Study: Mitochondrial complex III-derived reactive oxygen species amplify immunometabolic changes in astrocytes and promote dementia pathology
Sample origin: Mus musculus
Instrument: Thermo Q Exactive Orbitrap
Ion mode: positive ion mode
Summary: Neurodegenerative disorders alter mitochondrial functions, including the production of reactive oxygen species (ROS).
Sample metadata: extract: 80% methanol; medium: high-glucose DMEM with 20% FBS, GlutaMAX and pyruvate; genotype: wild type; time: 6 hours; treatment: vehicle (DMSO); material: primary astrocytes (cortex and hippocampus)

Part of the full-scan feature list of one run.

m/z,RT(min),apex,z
85.076,0.08,9.5e5,-
83.060,0.70,5.1e6,-
74.060,0.83,6.0e5,1
83.060,0.89,5.2e6,-
81.045,0.98,1.8e6,-
83.060,1.04,6.7e6,-
112.087,1.06,3.7e6,1
101.071,1.06,2.9e6,1
98.071,1.06,2.6e6,1
97.076,1.06,2.0e6,1
137.082,1.06,1.9e6,1
140.082,1.06,1.8e6,1
73.076,1.06,1.8e6,-
122.071,1.06,1.7e6,1
136.087,1.06,1.5e6,1
151.098,1.06,1.5e6,-
154.097,1.06,1.3e6,1
163.098,1.06,1.2e6,-
125.082,1.06,1.1e6,1
179.093,1.06,1.1e6,1
139.098,1.06,1.0e6,-
115.086,1.06,9.9e5,-
193.108,1.06,9.9e5,-
217.119,1.06,9.8e5,-
110.071,1.06,9.5e5,-
126.102,1.06,9.0e5,-
220.119,1.06,8.9e5,-
175.098,1.06,8.8e5,-
149.082,1.06,8.2e5,-
165.113,1.06,8.1e5,-
145.097,1.06,8.1e5,-
111.092,1.06,8.1e5,-
190.109,1.06,8.0e5,-
155.093,1.06,8.0e5,-
181.108,1.06,7.9e5,-
138.102,1.06,7.7e5,-
150.102,1.06,7.6e5,-
131.081,1.06,7.5e5,-
219.099,1.06,7.4e5,-
130.097,1.06,7.4e5,-
127.086,1.06,7.4e5,1
167.093,1.06,7.2e5,-
152.082,1.06,7.2e5,-
126.066,1.06,7.2e5,-
85.076,1.06,7.2e5,-
99.055,1.06,6.8e5,-
102.066,1.06,6.7e5,-
178.108,1.06,6.7e5,-
168.113,1.06,6.6e5,-
164.093,1.06,6.6e5,-
206.103,1.06,6.5e5,-
169.108,1.06,6.3e5,-
177.113,1.06,6.3e5,-
202.109,1.06,6.3e5,-
208.119,1.06,6.1e5,-
170.092,1.06,6.0e5,-
87.092,1.06,5.8e5,-
194.104,1.06,5.8e5,-
165.077,1.06,5.8e5,-
113.071,1.06,5.5e5,-
81.045,1.20,1.5e6,-
83.060,1.33,3.2e6,-
553.389,1.69,1.5e6,1
576.465,1.71,1.3e6,1
663.453,1.71,1.3e6,1
531.407,1.73,2.3e7,1
391.284,1.73,1.0e7,1
589.460,1.73,4.1e6,1
680.479,1.73,1.6e6,1
721.506,1.73,6.9e5,1
149.023,1.75,1.1e6,1
790.536,1.77,9.3e5,1
190.050,1.77,6.9e5,1
808.583,1.79,1.6e7,1
782.568,1.79,1.6e7,1
810.598,1.79,1.0e7,1
758.568,1.79,5.7e6,1
806.568,1.79,5.5e6,1
786.599,1.79,4.4e6,1
780.552,1.79,3.0e6,1
834.599,1.79,2.5e6,1
730.537,1.79,2.5e6,1
836.614,1.79,2.1e6,1
832.583,1.79,1.9e6,1
768.551,1.79,1.7e6,1
750.541,1.79,1.4e6,1
794.604,1.79,1.3e6,1
766.573,1.79,1.1e6,1
756.552,1.79,1.0e6,1
794.567,1.79,1.0e6,1
764.521,1.79,9.5e5,1
792.588,1.79,9.2e5,1
804.552,1.79,9.2e5,1
724.526,1.79,8.4e5,1
796.582,1.79,7.5e5,1
830.567,1.79,7.2e5,1
768.588,1.79,7.2e5,1
89.841,1.79,6.7e5,-
86.951,1.79,6.7e5,-
774.542,1.79,6.1e5,1
760.583,1.81,2.1e7,1
732.553,1.81,1.2e7,1
766.536,1.81,1.3e6,1
746.568,1.81,1.3e6,1
704.522,1.81,1.1e6,1
84.508,1.81,8.6e5,-
754.536,1.81,8.5e5,1
718.537,1.81,8.4e5,1
792.551,1.81,7.9e5,1
752.556,1.81,7.3e5,1
740.521,1.81,5.6e5,1
734.567,1.83,5.0e6,1
706.537,1.83,2.3e6,1
720.553,1.83,6.6e5,1
904.589,1.83,5.8e5,1
83.060,1.85,6.3e6,-
731.605,1.87,6.9e5,1
703.574,1.89,3.0e6,1
701.558,1.89,8.8e5,1
414.284,1.91,1.1e6,1
83.060,2.01,6.2e6,-
524.371,2.15,3.9e6,1
426.357,2.15,1.8e6,1
522.355,2.19,3.5e6,1
544.339,2.19,1.5e6,1
520.336,2.19,6.1e5,1
546.354,2.19,5.9e5,1
400.342,2.21,1.9e6,1
83.060,2.25,6.1e6,-
398.326,2.25,9.9e5,1
496.339,2.27,8.1e6,1
494.324,2.27,1.1e6,1
372.310,2.29,5.7e5,1
256.175,2.50,6.4e5,1
239.149,2.53,1.0e6,1
83.060,2.63,4.8e6,-
114.091,2.66,1.5e6,1
195.122,2.66,1.4e6,1
83.060,2.74,4.8e6,-
81.045,2.85,1.5e6,-
151.096,2.92,9.8e5,1
244.190,2.92,8.3e5,1
226.180,2.92,5.6e5,1
247.166,2.96,1.4e6,1
124.087,2.96,1.3e6,1
79.021,3.01,9.9e5,-
81.017,3.09,2.4e6,-
79.021,3.14,6.0e7,-
79.021,3.16,7.2e7,-
144.982,3.18,6.9e5,1
79.021,3.22,1.1e8,1
202.038,3.22,8.2e5,-
124.058,3.22,5.8e5,-
157.035,3.24,1.3e6,1
120.048,3.26,5.8e6,1
79.021,3.28,1.1e8,1
80.020,3.28,1.0e6,-
79.021,3.35,9.8e7,1
123.055,3.41,1.9e7,1
79.024,3.43,6.6e5,-
81.045,3.47,1.5e6,-
165.051,3.67,3.1e6,-
83.060,3.72,3.4e6,-
79.021,3.80,1.6e7,-
83.060,3.83,3.7e6,-
124.087,3.89,8.2e5,-
81.045,3.91,1.5e6,-
170.081,3.94,3.6e6,-
83.060,4.18,4.8e6,-
81.045,4.18,1.6e6,-
170.081,4.20,1.9e7,1
152.070,4.22,1.5e6,1
83.060,4.33,4.2e6,-
165.051,4.33,3.6e6,-
95.060,4.37,5.7e5,-
355.063,4.46,2.0e6,1
83.060,4.52,3.9e6,-
81.045,4.52,1.5e6,-
246.170,4.54,2.6e6,1
247.166,4.63,7.8e5,-
124.087,4.72,9.1e5,-
83.060,4.74,3.6e6,-
165.051,4.78,5.1e6,-
130.159,4.78,2.9e6,1
81.045,4.94,1.4e6,-
83.060,4.98,3.7e6,-
81.045,5.14,1.4e6,-
232.154,5.18,4.0e6,1
79.021,5.25,2.1e6,-
165.051,5.38,7.4e6,-
134.117,5.38,6.0e5,1
210.133,5.66,8.2e5,1
79.021,5.70,1.6e6,-
98.071,5.73,1.1e6,-
114.066,5.75,3.8e7,1
227.125,5.75,2.9e6,1
172.119,5.75,1.6e6,1
136.048,5.75,1.4e6,1
158.154,5.77,6.8e5,-
98.071,5.79,1.1e6,-
163.133,5.90,2.4e6,-
146.117,5.94,2.1e6,1
218.138,5.98,1.2e7,1
165.051,5.98,1.1e7,-
83.060,6.01,4.0e6,-
158.117,6.05,4.5e6,1
206.027,6.05,6.5e5,-
165.051,6.16,1.1e7,-
189.073,6.20,1.2e6,1
165.051,6.26,1.1e7,-
137.046,6.33,3.9e6,1
159.028,6.35,1.4e6,1
225.083,6.41,5.9e5,-
83.060,6.44,3.4e6,-
184.056,6.44,1.1e6,-
203.062,6.44,6.1e5,1
144.102,6.61,1.6e6,1
98.071,6.61,1.1e6,-
262.164,6.63,1.4e6,1
83.060,6.65,4.5e6,-
103.054,6.65,5.9e5,-
121.084,6.69,2.9e6,1
166.086,6.71,1.3e8,1
120.081,6.71,3.1e7,1
207.112,6.71,1.8e6,1
118.065,6.71,1.2e6,1
144.081,6.71,7.0e5,1
158.154,6.71,6.9e5,-
289.103,6.73,1.9e6,1
518.213,6.73,1.3e6,1
212.095,6.73,1.1e6,1
190.086,6.73,8.0e5,1
394.160,6.73,5.6e5,1
86.096,6.79,1.5e6,-
98.071,6.79,9.9e5,-
86.096,6.83,5.4e6,-
83.060,6.87,4.2e6,-
132.095,6.89,6.9e5,-
132.098,6.91,1.1e6,-
98.071,6.91,9.8e5,1
114.091,6.91,9.4e5,-
133.099,6.91,5.6e5,-
204.123,6.93,7.1e7,1
86.096,6.93,1.4e7,1
106.086,6.95,1.7e6,-
132.102,6.97,1.6e8,1
86.096,6.97,1.4e7,1
133.105,6.97,1.2e7,1
173.128,6.97,2.6e6,1
345.186,6.97,1.5e6,1
416.259,6.97,1.3e6,1
326.192,6.97,8.0e5,1
255.118,6.99,3.5e6,1
130.086,6.99,8.8e5,1
119.090,7.01,2.3e6,-
81.045,7.07,1.2e6,-
124.024,7.07,7.8e5,-
79.021,7.09,9.8e5,-
118.082,7.09,5.7e5,-
140.068,7.11,1.5e6,1
118.086,7.13,9.8e7,1
176.139,7.13,1.0e7,1
119.089,7.13,5.6e6,1
220.118,7.15,7.6e6,1
98.071,7.15,1.0e6,-
242.099,7.17,1.7e6,1
79.021,7.17,9.4e5,-
315.166,7.21,8.3e5,1
81.045,7.23,1.1e6,-
277.100,7.23,7.9e5,-
86.096,7.25,1.3e7,1
114.091,7.25,9.1e5,-
144.982,7.25,8.9e5,-
132.096,7.27,8.5e5,1
198.087,7.29,8.0e6,1
326.192,7.29,6.6e5,1
86.096,7.31,1.5e7,1
133.105,7.31,1.0e7,1
248.149,7.31,2.1e6,1
416.260,7.31,1.2e6,1
345.186,7.31,1.1e6,1
132.097,7.31,1.1e6,1
132.107,7.31,1.1e6,1
132.108,7.31,9.4e5,1
81.045,7.35,1.1e6,-
132.106,7.35,9.3e5,-
114.091,7.35,8.6e5,-
132.098,7.39,6.2e5,-
162.076,7.41,1.4e6,1
171.076,7.44,6.1e5,1
205.055,7.50,7.1e5,1
205.097,7.71,1.2e7,1
188.070,7.71,5.9e6,1
83.060,7.73,3.6e6,-
150.058,7.75,3.1e7,1
133.032,7.75,4.4e6,1
151.061,7.75,1.8e6,1
204.134,7.75,1.5e6,1
232.048,7.75,1.4e6,1
104.053,7.75,1.2e6,1
83.060,7.77,3.7e6,-
141.066,7.81,6.7e5,1
83.060,7.83,3.5e6,-
203.139,8.00,8.4e5,1
104.070,8.02,9.3e5,-
236.038,8.02,8.5e5,1
148.097,8.06,5.8e5,1
72.081,8.18,1.8e6,-
263.085,8.27,8.6e5,1
118.090,8.27,6.5e5,-
241.103,8.29,3.0e6,1
159.113,8.29,7.4e5,1
317.155,8.29,7.1e5,1
118.086,8.31,7.3e7,1
119.089,8.31,4.4e6,1
72.081,8.31,3.7e6,1
116.071,8.39,3.7e7,1
170.092,8.39,3.3e6,1
117.074,8.39,2.2e6,1
239.087,8.41,8.7e5,1
79.021,8.41,6.6e5,-
124.087,8.41,6.3e5,-
104.107,8.43,2.4e6,-
104.107,8.53,2.2e7,-
206.077,8.53,1.0e7,1
183.061,8.53,1.4e6,-
229.154,8.55,5.8e5,1
104.107,8.62,3.2e7,-
206.027,8.62,7.8e5,1
223.041,8.62,6.5e5,1
83.060,8.78,3.2e6,-
189.087,8.78,5.6e5,1
162.112,8.80,4.2e7,1
160.133,8.80,4.1e6,1
146.117,8.82,5.1e6,1
144.982,8.84,7.7e5,-
104.102,8.86,8.6e5,-
122.071,8.88,7.1e5,-
79.021,8.88,6.4e5,-
104.107,8.90,2.3e8,1
105.110,8.92,1.4e7,1
243.183,8.92,5.8e5,1
124.024,8.94,1.2e6,-
165.051,8.96,2.5e7,1
104.111,8.96,1.8e6,-
208.075,8.96,1.5e6,-
384.113,8.96,1.1e6,1
184.045,8.96,9.3e5,1
305.097,8.96,9.1e5,1
123.044,8.96,8.4e5,1
105.104,8.96,7.7e5,-
307.062,8.96,6.7e5,1
104.112,8.96,6.4e5,-
182.081,8.98,3.4e7,1
136.075,8.98,3.3e6,1
263.061,8.98,3.2e6,1
166.051,8.98,2.8e6,-
104.103,8.98,1.2e6,-
265.111,9.02,5.2e6,1
225.072,9.04,2.7e6,1
122.071,9.04,7.5e5,1
122.081,9.06,1.2e6,1
203.052,9.06,6.8e5,1
139.050,9.08,1.2e6,1
79.021,9.11,5.9e5,-
170.092,9.19,3.9e6,1
118.086,9.27,1.1e7,1
175.108,9.27,1.9e6,1
205.068,9.35,3.8e6,1
218.113,9.35,1.6e6,1
265.076,9.35,1.3e6,1
287.058,9.38,6.1e5,1
130.086,9.46,2.6e6,1
104.070,9.50,2.9e6,1
81.045,9.50,9.5e5,-
106.086,9.52,7.1e5,1
83.060,9.56,2.7e6,-
285.043,9.59,6.7e5,1
263.061,9.67,4.8e6,1
229.118,9.67,1.9e6,1
293.071,9.67,7.2e5,2
203.052,9.69,3.4e6,1
234.077,9.69,3.0e6,1
244.079,9.69,1.3e6,1
105.042,9.69,1.2e6,1
391.101,9.69,9.4e5,-
230.575,9.73,2.8e6,2
331.591,9.73,7.0e5,2
241.559,9.73,6.0e5,2
280.091,9.77,1.3e8,1
269.094,9.77,1.2e7,2
83.060,9.77,4.0e6,-
340.100,9.77,1.7e6,1
296.065,9.79,9.5e6,1
408.629,9.79,2.1e6,2
270.092,9.79,1.6e6,2
221.018,9.79,1.3e6,-
409.629,9.79,1.0e6,2
537.681,9.79,7.3e5,1
397.645,9.81,2.7e7,2
